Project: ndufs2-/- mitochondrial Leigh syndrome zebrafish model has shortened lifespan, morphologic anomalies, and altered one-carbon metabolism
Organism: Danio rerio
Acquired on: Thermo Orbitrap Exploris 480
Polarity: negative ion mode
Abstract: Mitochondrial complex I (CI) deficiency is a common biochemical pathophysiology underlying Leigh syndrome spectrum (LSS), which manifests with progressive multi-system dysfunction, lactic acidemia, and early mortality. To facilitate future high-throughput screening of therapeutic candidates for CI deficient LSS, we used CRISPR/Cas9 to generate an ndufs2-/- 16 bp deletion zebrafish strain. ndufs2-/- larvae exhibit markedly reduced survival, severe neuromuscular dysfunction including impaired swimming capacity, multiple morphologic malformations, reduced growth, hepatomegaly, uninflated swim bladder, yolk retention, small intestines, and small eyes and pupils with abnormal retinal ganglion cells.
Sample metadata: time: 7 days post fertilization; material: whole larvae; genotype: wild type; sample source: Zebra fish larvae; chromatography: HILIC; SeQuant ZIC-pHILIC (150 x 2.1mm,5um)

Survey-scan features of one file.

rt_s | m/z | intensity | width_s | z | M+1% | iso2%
257 | 248.978 | 3.5e5 | 26 | - | - | -
257 | 248.979 | 1.6e5 | 9 | - | - | -
257 | 266.090 | 1.5e5 | 42 | - | - | -
257 | 139.976 | 1.3e5 | 47 | - | - | -
260 | 326.111 | 3.9e5 | 37 | - | - | -
260 | 497.168 | 1.3e5 | 43 | - | - | -
260 | 101.061 | 1.1e5 | 70 | - | - | -
261 | 309.096 | 2.2e5 | 46 | - | - | -
264 | 285.272 | 1.9e5 | 20 | - | - | -
266 | 302.067 | 9.2e5 | 43 | 1 | 12 | 32
267 | 741.904 | 2.5e5 | 7 | 2 | 75 | -
267 | 236.005 | 1.2e5 | 20 | - | - | -
267 | 329.086 | 1.0e5 | 23 | - | - | -
269 | 611.381 | 3.1e5 | 14 | 1 | 34 | -
269 | 210.018 | 1.6e5 | 20 | - | - | -
269 | 465.323 | 1.5e5 | 10 | - | - | -
269 | 258.008 | 1.1e5 | 13 | - | - | -
270 | 561.272 | 1.4e5 | 16 | - | - | -
270 | 502.289 | 1.3e5 | 10 | - | - | -
271 | 401.241 | 2.4e5 | 11 | - | - | -
273 | 531.301 | 1.2e6 | 9 | 1 | 26 | -
273 | 147.067 | 7.1e5 | 21 | - | - | -
273 | 254.992 | 6.3e5 | 72 | - | - | -
273 | 720.899 | 4.9e5 | 17 | 2 | 77 | -
273 | 136.992 | 1.8e5 | 13 | - | - | -
273 | 224.166 | 1.5e5 | 41 | - | - | -
273 | 398.213 | 1.3e5 | 13 | - | - | -
273 | 174.041 | 1.2e5 | 46 | - | - | -
273 | 259.130 | 1.1e5 | 24 | - | - | -
273 | 739.907 | 1.1e5 | 17 | 2 | 88 | -
274 | 357.215 | 2.8e5 | 19 | - | - | -
274 | 582.379 | 1.6e5 | 17 | - | - | -
274 | 232.029 | 1.4e5 | 19 | - | - | -
274 | 154.015 | 1.2e5 | 24 | - | - | -
276 | 537.235 | 4.8e5 | 27 | 1 | 28 | -
276 | 299.578 | 1.5e5 | 20 | - | - | -
276 | 625.361 | 1.3e5 | 40 | - | - | -
276 | 428.252 | 1.2e5 | 37 | - | - | -
277 | 357.081 | 9.0e5 | 7 | - | - | -
277 | 85.030 | 6.1e5 | 20 | - | - | -
